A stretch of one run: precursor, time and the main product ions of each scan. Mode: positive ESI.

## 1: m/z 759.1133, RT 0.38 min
121.065 (25), 138.093 (9), 431.219 (2), 622.030 (100), 623.036 (11)

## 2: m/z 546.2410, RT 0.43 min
86.061 (6), 189.087 (100), 190.088 (10), 195.073 (11), 196.075 (4), 223.072 (40), 224.073 (3), 294.146 (10), 322.135 (5)

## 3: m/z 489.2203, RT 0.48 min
132.066 (14), 195.077 (46), 196.079 (7), 213.088 (3), 223.072 (100), 224.075 (14), 231.134 (4), 232.143 (3), 294.146 (12), 322.140 (7)

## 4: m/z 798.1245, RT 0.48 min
132.082 (4), 160.075 (91), 161.080 (15), 177.102 (100), 178.106 (21), 270.136 (9), 622.032 (8)

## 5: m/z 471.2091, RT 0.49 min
120.078 (5), 132.065 (13), 195.077 (53), 196.080 (11), 197.091 (5), 223.070 (100), 224.073 (14), 232.142 (6), 294.143 (8), 322.141 (13)

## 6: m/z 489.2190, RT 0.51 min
132.067 (18), 146.058 (5), 195.076 (56), 196.081 (6), 213.086 (4), 223.071 (100), 224.073 (21), 294.144 (16), 295.143 (5), 322.140 (16)

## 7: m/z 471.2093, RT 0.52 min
132.065 (16), 195.076 (65), 196.080 (7), 204.032 (4), 223.071 (100), 224.074 (18), 272.020 (13), 290.028 (5), 294.145 (10), 322.139 (7)

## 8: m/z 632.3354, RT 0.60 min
173.133 (5), 201.123 (5), 271.179 (7), 309.118 (4), 327.127 (14), 328.142 (4), 345.138 (5), 503.297 (7), 614.319 (4), 632.337 (100)

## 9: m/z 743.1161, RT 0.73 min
105.070 (13), 122.096 (20), 622.029 (100), 623.033 (15), 644.007 (4)

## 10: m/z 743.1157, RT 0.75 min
105.070 (19), 106.077 (3), 122.096 (18), 540.007 (6), 622.029 (100), 623.031 (18), 644.012 (9)

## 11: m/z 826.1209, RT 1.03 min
146.061 (4), 188.071 (35), 189.074 (6), 205.097 (14), 206.102 (4), 249.060 (2), 622.031 (100), 623.033 (14)

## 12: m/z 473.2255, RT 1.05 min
116.070 (16), 122.061 (3), 195.077 (64), 196.081 (10), 213.086 (5), 223.072 (100), 224.076 (13), 232.143 (5), 294.143 (8), 322.141 (8)

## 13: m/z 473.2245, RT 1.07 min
116.071 (12), 122.060 (3), 161.072 (4), 195.077 (70), 196.078 (8), 213.088 (6), 223.072 (100), 224.074 (15), 294.146 (8), 322.139 (7)

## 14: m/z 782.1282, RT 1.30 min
144.081 (100), 145.084 (11), 161.107 (22), 162.110 (4), 622.030 (21), 623.039 (2)

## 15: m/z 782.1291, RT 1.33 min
144.081 (100), 145.084 (10), 161.108 (19), 162.111 (3), 622.029 (17), 623.033 (2)

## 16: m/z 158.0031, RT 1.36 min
91.054 (5), 115.055 (18), 116.053 (3), 117.068 (21), 127.054 (8), 128.051 (4), 143.073 (43), 144.081 (100), 145.065 (4), 155.060 (9)

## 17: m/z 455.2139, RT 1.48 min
116.070 (12), 122.060 (3), 166.049 (4), 195.077 (71), 196.080 (11), 223.072 (100), 224.074 (15), 232.145 (4), 294.144 (10), 322.139 (4)

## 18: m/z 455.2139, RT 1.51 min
116.071 (14), 122.060 (4), 166.050 (4), 195.077 (80), 196.079 (8), 213.089 (3), 223.071 (100), 224.074 (14), 294.145 (8), 322.139 (5)

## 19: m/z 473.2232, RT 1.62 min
70.067 (9), 116.069 (14), 122.061 (8), 179.078 (7), 187.108 (14), 195.077 (51), 223.071 (100), 224.075 (12), 294.144 (10), 322.141 (7)

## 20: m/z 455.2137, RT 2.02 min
116.072 (18), 161.070 (4), 167.083 (5), 179.082 (6), 195.078 (88), 196.081 (7), 223.072 (100), 224.076 (14), 294.144 (10), 322.137 (5)

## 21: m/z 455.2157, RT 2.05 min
116.071 (14), 161.071 (6), 166.049 (4), 173.095 (7), 195.077 (79), 196.080 (13), 223.072 (100), 224.077 (16), 294.149 (8), 322.133 (6)

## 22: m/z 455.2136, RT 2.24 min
116.071 (15), 133.076 (3), 161.072 (3), 195.076 (63), 196.080 (9), 223.071 (100), 224.075 (12), 232.145 (5), 294.146 (9), 322.140 (6)

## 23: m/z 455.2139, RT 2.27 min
116.071 (11), 122.060 (4), 179.082 (3), 195.076 (70), 196.079 (8), 223.071 (100), 224.075 (18), 232.145 (3), 294.144 (10), 322.140 (8)

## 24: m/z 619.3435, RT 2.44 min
393.972 (17), 413.978 (8), 415.973 (14), 455.987 (14), 458.279 (12), 475.996 (18), 477.991 (37), 540.008 (100), 541.010 (8), 558.016 (31)

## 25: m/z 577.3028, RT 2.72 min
129.102 (61), 155.081 (44), 173.092 (100), 179.118 (32), 226.120 (67), 244.128 (30), 338.172 (55), 339.202 (36), 481.229 (66), 534.248 (66)

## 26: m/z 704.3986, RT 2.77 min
345.191 (26), 373.188 (67), 374.192 (16), 444.260 (86), 445.263 (23), 472.256 (100), 473.261 (34), 490.266 (16), 571.324 (45), 572.329 (13)

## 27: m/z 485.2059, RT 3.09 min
116.071 (15), 120.080 (6), 159.089 (4), 177.055 (9), 195.076 (46), 196.080 (6), 223.072 (100), 224.075 (9), 294.146 (9), 322.138 (9)

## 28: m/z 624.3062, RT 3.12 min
393.972 (2), 455.987 (3), 475.995 (3), 477.989 (4), 540.006 (10), 558.017 (3), 622.028 (100)

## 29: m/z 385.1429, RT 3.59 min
79.055 (4), 124.076 (22), 126.022 (4), 138.092 (3), 147.117 (5), 163.078 (3), 180.102 (100), 181.103 (14), 260.130 (4), 303.165 (4)

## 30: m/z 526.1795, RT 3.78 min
369.171 (4), 387.187 (10), 405.200 (8), 423.208 (6), 485.153 (49), 486.160 (11), 503.163 (100), 504.167 (23), 505.169 (7), 521.182 (5)

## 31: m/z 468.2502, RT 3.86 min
126.022 (3), 156.076 (4), 225.139 (3), 271.144 (5), 285.161 (26), 286.164 (5), 343.166 (20), 344.175 (100), 345.178 (22), 468.251 (7)

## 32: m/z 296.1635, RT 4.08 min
110.061 (59), 124.076 (100), 125.082 (28), 136.077 (37), 164.071 (31), 211.124 (32), 225.141 (15), 270.137 (14), 283.145 (19), 285.161 (41)

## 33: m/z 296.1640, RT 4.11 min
110.061 (51), 124.076 (100), 125.084 (55), 136.076 (46), 164.072 (48), 211.124 (35), 212.130 (23), 225.136 (24), 269.131 (18), 285.162 (59)

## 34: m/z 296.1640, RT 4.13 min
110.059 (17), 124.077 (100), 125.084 (36), 136.075 (33), 164.072 (29), 211.124 (36), 271.149 (14), 283.142 (13), 284.146 (13), 285.160 (52)

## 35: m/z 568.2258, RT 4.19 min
393.212 (68), 411.224 (100), 412.227 (24), 429.234 (40), 447.243 (30), 491.179 (41), 509.192 (61), 527.201 (82), 528.204 (24), 545.212 (53)

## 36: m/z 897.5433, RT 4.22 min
337.256 (7), 353.252 (3), 355.264 (100), 356.268 (29), 357.267 (3), 371.262 (3), 373.275 (37), 374.277 (8), 389.270 (3), 855.540 (6)

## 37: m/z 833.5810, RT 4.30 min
353.249 (100), 354.253 (27), 355.266 (32), 356.271 (8), 369.243 (15), 371.260 (53), 372.263 (15), 373.276 (29), 389.272 (15), 431.279 (15)

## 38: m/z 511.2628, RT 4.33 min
147.118 (11), 227.143 (8), 255.216 (10), 301.157 (12), 335.236 (12), 397.310 (7), 411.253 (100), 412.257 (28), 429.264 (15), 447.245 (10)

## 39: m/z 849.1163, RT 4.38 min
271.062 (62), 327.019 (20), 345.031 (39), 363.041 (50), 464.287 (63), 465.287 (18), 579.064 (100), 580.064 (33), 597.075 (66), 598.081 (20)

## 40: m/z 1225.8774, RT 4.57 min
355.266 (79), 356.270 (20), 373.277 (100), 374.280 (26), 375.283 (4), 391.287 (22), 392.291 (6), 799.578 (7), 817.588 (12), 818.591 (7)

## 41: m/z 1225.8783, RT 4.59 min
355.266 (79), 356.270 (20), 373.277 (100), 374.280 (26), 375.284 (4), 391.288 (22), 392.291 (6), 799.578 (6), 817.588 (10), 818.592 (6)

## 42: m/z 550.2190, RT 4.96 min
411.224 (51), 412.229 (12), 429.236 (56), 430.238 (21), 447.246 (81), 448.250 (19), 509.192 (57), 510.195 (13), 527.204 (100), 528.206 (26)

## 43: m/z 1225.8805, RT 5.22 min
355.267 (54), 356.270 (15), 373.277 (100), 374.281 (26), 391.288 (7), 799.578 (7), 800.582 (4), 817.588 (26), 818.592 (13), 819.597 (4)

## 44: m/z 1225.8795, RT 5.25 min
355.267 (57), 356.270 (21), 357.278 (4), 373.278 (100), 374.282 (31), 391.289 (6), 799.590 (4), 817.585 (17), 818.591 (12), 819.597 (3)

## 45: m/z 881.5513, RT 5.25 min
337.256 (4), 339.270 (5), 355.267 (100), 356.270 (27), 357.281 (56), 358.285 (14), 373.277 (68), 374.281 (18), 375.289 (5), 391.288 (5)

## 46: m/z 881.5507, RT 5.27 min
353.252 (16), 355.266 (100), 356.271 (35), 357.283 (59), 359.290 (10), 371.261 (13), 373.276 (89), 374.277 (22), 386.291 (22), 397.276 (11)

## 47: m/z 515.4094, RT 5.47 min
395.228 (24), 413.242 (82), 429.239 (16), 431.252 (100), 432.256 (17), 447.246 (19), 449.262 (79), 450.265 (16), 465.256 (44), 467.272 (61)

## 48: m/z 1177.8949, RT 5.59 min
339.272 (6), 357.282 (100), 358.285 (26), 359.288 (3), 375.293 (27), 376.296 (7)

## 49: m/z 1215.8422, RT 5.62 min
805.538 (2), 823.546 (100), 824.550 (53), 825.553 (16), 826.555 (3)

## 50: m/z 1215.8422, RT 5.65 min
435.252 (4), 819.516 (22), 820.519 (22), 821.531 (100), 822.534 (54), 823.545 (52), 824.549 (26), 825.543 (8), 826.540 (2)

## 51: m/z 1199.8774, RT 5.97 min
415.286 (100), 416.290 (27), 417.293 (4), 433.297 (13), 434.301 (3), 807.582 (21), 808.585 (12), 809.588 (3)

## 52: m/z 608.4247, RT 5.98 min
339.273 (4), 357.282 (100), 358.286 (26), 413.241 (10), 431.252 (35), 432.254 (10), 449.263 (40), 450.266 (10), 467.273 (15), 468.277 (4)

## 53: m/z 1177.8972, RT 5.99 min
339.272 (14), 357.283 (100), 358.286 (55), 359.289 (7), 375.293 (36), 376.297 (10), 393.304 (4), 767.589 (6), 785.600 (26), 786.604 (15)

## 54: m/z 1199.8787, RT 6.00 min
413.271 (3), 415.287 (100), 416.290 (27), 417.293 (4), 433.297 (13), 434.301 (3), 807.583 (19), 808.586 (11), 809.589 (3)

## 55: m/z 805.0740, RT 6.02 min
357.282 (30), 358.286 (8), 413.270 (46), 414.274 (12), 415.286 (100), 416.290 (19), 433.297 (14), 434.299 (3), 608.424 (6), 608.926 (4)

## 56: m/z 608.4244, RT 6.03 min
357.282 (100), 358.286 (28), 429.235 (15), 431.252 (26), 432.251 (7), 447.247 (22), 448.248 (6), 449.262 (29), 450.266 (10), 467.270 (10)

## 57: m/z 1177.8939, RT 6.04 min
339.273 (7), 357.282 (100), 358.285 (23), 359.288 (3), 373.277 (3), 375.292 (15), 376.297 (4), 785.600 (8), 786.601 (5)

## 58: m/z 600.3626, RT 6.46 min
559.333 (22), 560.338 (6), 577.346 (100), 578.353 (30), 579.354 (7), 580.346 (3), 585.320 (2), 595.358 (30), 596.356 (11), 597.365 (4)

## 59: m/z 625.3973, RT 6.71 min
393.974 (4), 455.992 (3), 475.999 (3), 477.994 (5), 540.010 (12), 541.014 (3), 558.020 (3), 622.034 (100), 623.035 (26), 625.397 (7)

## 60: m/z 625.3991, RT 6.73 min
393.973 (3), 475.999 (2), 477.993 (4), 540.011 (11), 541.014 (3), 558.021 (4), 622.033 (100), 623.035 (25), 625.396 (4)

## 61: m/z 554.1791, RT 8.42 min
223.066 (100), 225.044 (57), 285.011 (38), 299.064 (62), 300.064 (22), 311.300 (24), 355.072 (95), 356.071 (32), 550.633 (24), 551.634 (70)

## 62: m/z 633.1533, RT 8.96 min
223.063 (3), 225.063 (3), 281.053 (4), 287.015 (4), 299.065 (3), 301.066 (3), 355.067 (3), 356.070 (8), 357.067 (9), 633.154 (100)

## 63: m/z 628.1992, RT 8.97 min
223.065 (36), 267.000 (14), 281.054 (17), 285.012 (28), 299.064 (31), 355.071 (100), 356.072 (33), 357.072 (21), 359.031 (19), 371.103 (19)

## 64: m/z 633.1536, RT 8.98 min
223.062 (9), 225.061 (3), 267.000 (3), 285.011 (3), 299.067 (3), 301.060 (4), 355.069 (8), 356.073 (7), 357.069 (11), 633.153 (100)

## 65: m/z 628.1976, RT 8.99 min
223.065 (60), 225.044 (24), 281.054 (26), 285.010 (36), 299.063 (47), 355.071 (100), 356.074 (39), 357.071 (24), 359.029 (21), 371.102 (22)

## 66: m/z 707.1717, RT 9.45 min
223.064 (4), 225.048 (3), 285.011 (2), 299.064 (3), 355.072 (5), 356.071 (3), 357.069 (6), 358.069 (4), 359.028 (2), 707.171 (100)

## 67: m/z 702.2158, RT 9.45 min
223.064 (41), 281.051 (26), 285.011 (34), 299.063 (48), 355.072 (100), 356.071 (37), 357.069 (23), 359.030 (36), 371.102 (27), 429.089 (27)

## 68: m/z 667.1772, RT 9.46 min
167.057 (30), 225.043 (48), 285.011 (35), 311.296 (92), 341.019 (82), 355.072 (37), 359.029 (100), 360.032 (32), 361.027 (43), 429.090 (51)

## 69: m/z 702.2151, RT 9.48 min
223.064 (45), 281.051 (26), 285.011 (25), 299.063 (40), 341.020 (25), 355.071 (100), 356.073 (38), 357.070 (29), 359.031 (40), 371.103 (33)

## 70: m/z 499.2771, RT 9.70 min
184.890 (5), 497.386 (23), 499.277 (100)

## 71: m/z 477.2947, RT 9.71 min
91.054 (8), 147.116 (11), 253.043 (100), 254.049 (18), 307.113 (7), 309.107 (56), 310.109 (13), 363.175 (9), 365.168 (37), 366.175 (12)

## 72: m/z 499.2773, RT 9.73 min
284.814 (5), 497.285 (6), 497.378 (6), 499.276 (100)

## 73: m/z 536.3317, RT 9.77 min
253.044 (17), 281.298 (21), 282.281 (100), 283.287 (14), 299.303 (20), 309.101 (12), 318.799 (12), 365.170 (24), 408.788 (8), 499.277 (10)

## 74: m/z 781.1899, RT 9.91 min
223.064 (6), 299.063 (6), 355.071 (13), 356.071 (13), 357.071 (13), 361.030 (6), 371.104 (4), 372.102 (5), 373.101 (5), 781.188 (100)

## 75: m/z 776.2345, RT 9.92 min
223.065 (26), 281.051 (19), 299.063 (32), 341.018 (19), 355.071 (100), 356.071 (34), 357.071 (19), 359.029 (38), 371.101 (30), 429.091 (20)

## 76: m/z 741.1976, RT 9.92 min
149.045 (42), 167.056 (22), 239.095 (32), 281.052 (61), 299.063 (100), 300.063 (26), 341.019 (35), 355.072 (25), 359.030 (57), 415.039 (26)

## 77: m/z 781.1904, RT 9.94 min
223.065 (7), 299.065 (6), 300.061 (4), 301.060 (5), 355.070 (13), 356.073 (10), 357.070 (13), 359.030 (5), 431.086 (6), 781.189 (100)

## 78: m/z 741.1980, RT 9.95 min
147.066 (25), 149.045 (43), 167.057 (26), 221.084 (26), 239.095 (26), 281.053 (58), 299.063 (100), 341.018 (28), 359.031 (49), 415.038 (29)

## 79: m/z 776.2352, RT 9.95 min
223.064 (24), 281.053 (19), 285.010 (16), 299.063 (33), 341.021 (15), 355.070 (100), 356.072 (30), 359.028 (26), 371.103 (19), 429.091 (18)

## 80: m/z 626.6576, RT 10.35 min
190.903 (16), 355.070 (6), 456.995 (9), 477.000 (10), 477.996 (8), 541.011 (21), 559.019 (10), 585.533 (8), 623.035 (100), 624.034 (83)

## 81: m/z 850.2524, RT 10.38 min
223.064 (22), 281.052 (15), 299.064 (28), 341.019 (14), 355.071 (100), 356.072 (35), 357.068 (23), 359.030 (28), 371.102 (31), 429.090 (19)

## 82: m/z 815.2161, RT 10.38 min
149.045 (18), 221.085 (35), 239.097 (34), 281.053 (33), 285.007 (18), 299.064 (51), 355.071 (100), 356.072 (34), 357.070 (26), 359.029 (29)

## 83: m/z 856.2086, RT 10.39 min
223.064 (8), 299.065 (10), 355.070 (24), 356.072 (22), 357.070 (31), 358.068 (13), 371.102 (9), 372.102 (8), 373.100 (13), 856.208 (100)

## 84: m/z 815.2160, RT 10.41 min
149.045 (32), 221.085 (28), 225.043 (26), 239.097 (44), 281.052 (29), 285.011 (24), 299.063 (53), 355.070 (100), 356.073 (38), 359.030 (31)

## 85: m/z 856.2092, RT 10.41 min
190.903 (18), 223.064 (19), 285.009 (15), 300.063 (15), 301.062 (14), 355.068 (46), 356.071 (39), 357.073 (32), 431.087 (15), 856.213 (100)

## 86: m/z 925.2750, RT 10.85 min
223.064 (21), 281.052 (16), 299.062 (28), 341.018 (16), 355.071 (100), 356.072 (36), 357.066 (23), 359.030 (29), 371.100 (49), 429.090 (38)

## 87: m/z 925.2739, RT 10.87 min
223.064 (18), 299.063 (27), 355.070 (100), 356.070 (44), 357.069 (24), 359.029 (25), 371.102 (51), 372.104 (18), 429.090 (42), 430.090 (20)

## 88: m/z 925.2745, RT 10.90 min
223.063 (40), 281.051 (24), 299.062 (42), 355.074 (100), 356.070 (44), 357.069 (35), 359.029 (42), 371.102 (58), 429.091 (54), 922.016 (42)

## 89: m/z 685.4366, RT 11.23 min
685.438 (100)

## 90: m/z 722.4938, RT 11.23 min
495.267 (11), 496.270 (4), 551.329 (13), 552.336 (6), 607.394 (11), 608.395 (7), 663.454 (8), 664.457 (4), 685.437 (100), 686.439 (29)

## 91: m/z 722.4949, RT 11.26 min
495.270 (10), 496.273 (3), 551.330 (12), 552.333 (4), 607.391 (11), 608.392 (3), 663.453 (7), 664.457 (4), 685.437 (100), 686.441 (32)

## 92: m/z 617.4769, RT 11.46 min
455.986 (5), 475.996 (4), 477.997 (3), 540.005 (12), 558.019 (5), 559.139 (3), 559.518 (100), 560.521 (38), 561.525 (8), 615.577 (5)

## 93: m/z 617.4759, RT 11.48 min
393.974 (5), 415.977 (3), 477.990 (8), 540.009 (14), 558.016 (3), 559.518 (100), 560.522 (35), 561.524 (5), 615.580 (11), 617.467 (3)

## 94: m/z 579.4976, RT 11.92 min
64.979 (4), 80.949 (3), 218.922 (4), 226.953 (3), 353.195 (4), 576.404 (6), 577.335 (4), 579.498 (100)

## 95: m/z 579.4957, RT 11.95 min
90.978 (5), 216.102 (5), 217.080 (5), 577.397 (11), 579.497 (100)

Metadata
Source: Acinonyx jubatus
MS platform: maXis
Study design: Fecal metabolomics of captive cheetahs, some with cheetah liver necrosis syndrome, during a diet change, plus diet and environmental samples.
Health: healthy
Material: feces
Treatment: Special Beef diet
Title: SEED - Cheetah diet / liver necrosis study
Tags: cheetah, liver, diet, food, fecal
Accession: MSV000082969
